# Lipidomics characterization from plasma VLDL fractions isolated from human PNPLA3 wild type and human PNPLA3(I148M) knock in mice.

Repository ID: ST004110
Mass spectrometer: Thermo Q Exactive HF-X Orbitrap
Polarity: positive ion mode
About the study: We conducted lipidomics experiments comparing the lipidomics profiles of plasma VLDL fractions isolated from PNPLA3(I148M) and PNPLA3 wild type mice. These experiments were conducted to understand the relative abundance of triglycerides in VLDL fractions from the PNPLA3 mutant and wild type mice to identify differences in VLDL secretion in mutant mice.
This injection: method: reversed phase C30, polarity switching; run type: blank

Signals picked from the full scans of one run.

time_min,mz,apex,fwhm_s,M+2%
20.82,257.136,1.4e5,25,-
20.82,329.157,1.3e5,20,-
20.82,279.144,1.3e5,16,-
20.83,293.172,1.1e5,17,-
20.83,214.050,1.1e5,11,-
20.83,233.201,9.6e4,8,-
20.85,725.688,1.8e5,18,-
20.85,407.335,1.4e5,18,-
20.86,349.234,1.2e5,8,-
20.89,644.495,1.4e5,45,-
20.89,240.153,1.2e5,18,-
20.89,476.307,1.2e5,8,-
20.89,283.070,1.1e5,10,-
20.90,337.160,1.6e5,39,-
20.90,903.742,1.5e5,6,-
20.90,281.233,1.3e5,8,-
20.90,497.424,1.3e5,10,-
20.90,591.565,1.2e5,14,-
20.90,281.172,1.0e5,7,-
20.92,210.085,1.6e5,30,-
20.92,265.004,1.5e5,9,-
20.92,235.117,1.4e5,18,-
20.92,432.238,1.3e5,9,-
20.92,339.250,1.1e5,18,-
20.93,267.143,1.3e5,27,-
20.93,808.739,1.1e5,11,-
20.95,291.254,1.7e5,96,-
20.95,224.150,1.6e5,54,-
20.95,271.176,1.4e5,14,-
20.95,269.136,1.4e5,11,-
20.95,335.219,1.3e5,13,-
20.95,245.161,1.2e5,4,-
20.95,285.192,1.1e5,11,-
20.96,628.500,1.3e5,11,-
20.98,969.892,1.5e5,15,-
20.98,834.754,1.2e5,9,-
20.99,216.146,1.2e5,17,-
20.99,351.214,1.1e5,5,-
21.01,301.162,2.0e5,294,-
21.01,453.398,1.8e5,158,-
21.01,257.172,1.3e5,5,-
21.01,240.190,1.3e5,5,-
21.01,250.130,1.2e5,6,-
21.01,791.689,9.9e4,6,-
21.02,875.756,1.9e5,71,-
21.02,265.127,1.7e5,13,-
21.02,466.376,1.3e5,23,-
21.02,217.120,1.2e5,20,-
21.02,264.181,1.2e5,18,-
21.02,293.172,1.1e5,5,-
21.02,252.109,1.1e5,8,-
21.04,850.674,2.2e5,9,-
21.04,689.644,1.4e5,8,-
21.04,752.637,1.1e5,6,-
21.05,563.534,1.9e5,6,-
21.05,336.202,1.2e5,5,-
21.05,245.136,1.2e5,8,-
21.06,321.264,1.5e5,47,-
21.06,668.618,1.5e5,7,-
21.06,240.153,1.1e5,4,-
21.09,441.298,1.6e5,13,-
21.09,248.112,1.5e5,23,-
21.09,210.180,1.3e5,17,-
21.11,787.686,1.9e5,38,-
21.11,785.688,1.8e5,106,-
21.11,261.196,1.6e5,18,-
21.11,725.688,1.3e5,8,-
21.11,430.364,1.3e5,16,-
21.11,222.171,1.3e5,17,-
21.11,360.180,1.1e5,9,-
21.11,265.004,1.1e5,6,-
21.11,273.131,9.9e4,8,-
21.12,420.332,1.6e5,83,-
21.12,381.340,1.6e5,35,-
21.12,304.121,1.5e5,28,-
21.12,378.321,1.5e5,25,-
21.12,212.139,1.2e5,7,-
21.12,667.663,1.1e5,11,-
21.12,218.108,1.1e5,8,-
21.12,353.325,1.0e5,6,-
21.14,309.167,1.1e5,8,-
21.15,281.160,1.8e5,79,-
21.15,393.297,1.3e5,19,-
21.15,284.295,1.2e5,9,-
21.17,429.319,1.4e5,11,-
21.17,203.150,1.2e5,11,-
21.18,475.393,1.2e5,6,-
21.20,499.404,1.5e5,18,-
21.20,335.219,1.4e5,27,-
21.21,279.144,1.5e5,31,-
21.23,301.126,1.6e5,64,-
21.23,322.272,1.3e5,11,-
21.23,339.250,1.2e5,6,-
21.23,339.214,1.2e5,13,-
21.24,905.758,1.8e5,6,-
21.24,209.165,1.6e5,37,-
21.24,288.253,1.4e5,27,-
21.24,258.156,1.3e5,11,-
21.24,739.704,1.2e5,6,-
21.25,477.478,1.9e5,26,-
21.25,215.139,1.6e5,17,-
21.25,241.070,1.5e5,24,-
21.25,293.209,1.3e5,17,-
21.25,638.627,1.3e5,9,-
21.25,245.136,1.3e5,10,-
21.25,281.234,1.2e5,13,-
21.25,265.133,1.2e5,9,-
21.25,419.315,1.1e5,5,-
21.27,242.125,1.4e5,8,-
21.28,364.306,1.4e5,4,-
21.28,628.500,1.4e5,13,-
21.28,276.157,1.3e5,24,-
21.28,668.617,1.3e5,9,-
21.28,723.520,1.2e5,9,-
21.28,765.720,1.2e5,4,-
21.28,235.117,1.2e5,17,-
21.28,310.112,1.2e5,11,-
21.28,618.638,1.1e5,6,-
21.30,848.771,2.2e5,13,-
21.30,278.269,1.9e5,90,-
21.30,252.145,1.5e5,59,-
21.30,210.179,1.5e5,9,-
21.30,354.285,1.4e5,5,-
21.30,325.260,1.4e5,53,-
21.30,413.324,1.3e5,11,-
21.30,440.385,1.1e5,6,-
21.31,740.578,2.0e5,67,-
21.31,822.755,1.7e5,13,-
21.31,458.339,1.6e5,39,-
21.31,673.697,1.6e5,8,-
21.31,407.334,1.5e5,26,-
21.31,251.125,1.2e5,11,-
21.33,466.376,1.4e5,9,-
21.34,563.534,1.5e5,10,-
21.36,222.171,1.5e5,8,-
21.36,349.235,1.3e5,8,-
21.36,228.146,1.3e5,9,-
21.36,361.233,1.2e5,6,-
21.37,297.167,1.7e5,93,-
21.37,717.724,1.7e5,31,-
21.37,288.130,1.6e5,9,-
21.39,740.702,1.5e5,24,-
21.40,689.693,1.8e5,77,-
21.40,440.314,1.6e5,15,-
21.40,969.890,1.3e5,23,-
21.40,723.523,1.3e5,12,-
21.42,216.146,1.6e5,13,-
21.42,815.716,1.4e5,11,-
21.42,668.618,1.3e5,4,-
21.42,591.565,1.3e5,14,-
21.42,284.295,1.3e5,5,-
21.42,393.297,1.2e5,8,-
21.42,249.133,1.2e5,6,-
21.42,224.159,1.1e5,6,-
21.43,524.367,1.4e5,8,-
21.43,798.720,1.4e5,15,-
21.44,725.687,1.5e5,12,-
21.44,265.133,1.2e5,11,-
21.44,757.693,1.1e5,8,-
21.46,262.050,1.8e5,46,-
21.46,245.161,1.4e5,14,-
21.46,286.134,1.4e5,13,-
21.47,799.650,2.0e5,7,-
21.47,689.643,1.6e5,48,-
21.47,271.176,1.5e5,35,-
21.47,277.202,1.5e5,68,-
21.47,281.234,1.5e5,10,-
21.47,264.181,1.4e5,9,-
21.47,257.172,1.3e5,25,-
21.47,409.372,1.3e5,14,-
21.47,791.689,1.3e5,3,-
21.47,329.157,1.3e5,24,-
21.47,476.306,1.2e5,6,-
21.47,211.144,1.2e5,11,-
21.49,202.144,2.0e5,226,-
21.49,338.217,1.9e5,273,-
21.49,248.112,1.6e5,74,-
21.49,283.187,1.5e5,44,-
21.49,392.288,1.5e5,8,-
21.49,240.153,1.5e5,19,-
21.49,217.120,1.4e5,8,-
21.49,339.214,1.4e5,6,-
21.49,549.537,1.2e5,18,-
21.49,310.112,1.2e5,5,-
21.50,210.085,1.7e5,23,-
21.50,225.207,1.3e5,32,-
21.52,563.534,1.5e5,14,-
21.52,499.404,1.4e5,13,-
21.52,240.108,1.3e5,95,-
21.52,430.364,1.3e5,6,-
21.53,228.146,1.8e5,7,-
21.53,272.186,1.7e5,104,-
21.56,552.244,1.1e5,5,-
21.58,288.130,1.4e5,9,-
21.58,241.070,1.3e5,5,-
21.59,305.157,1.1e5,9,-
21.59,349.283,1.1e5,10,-
21.61,798.721,1.4e5,4,-
21.61,365.229,1.2e5,5,-
21.61,245.136,1.1e5,7,-
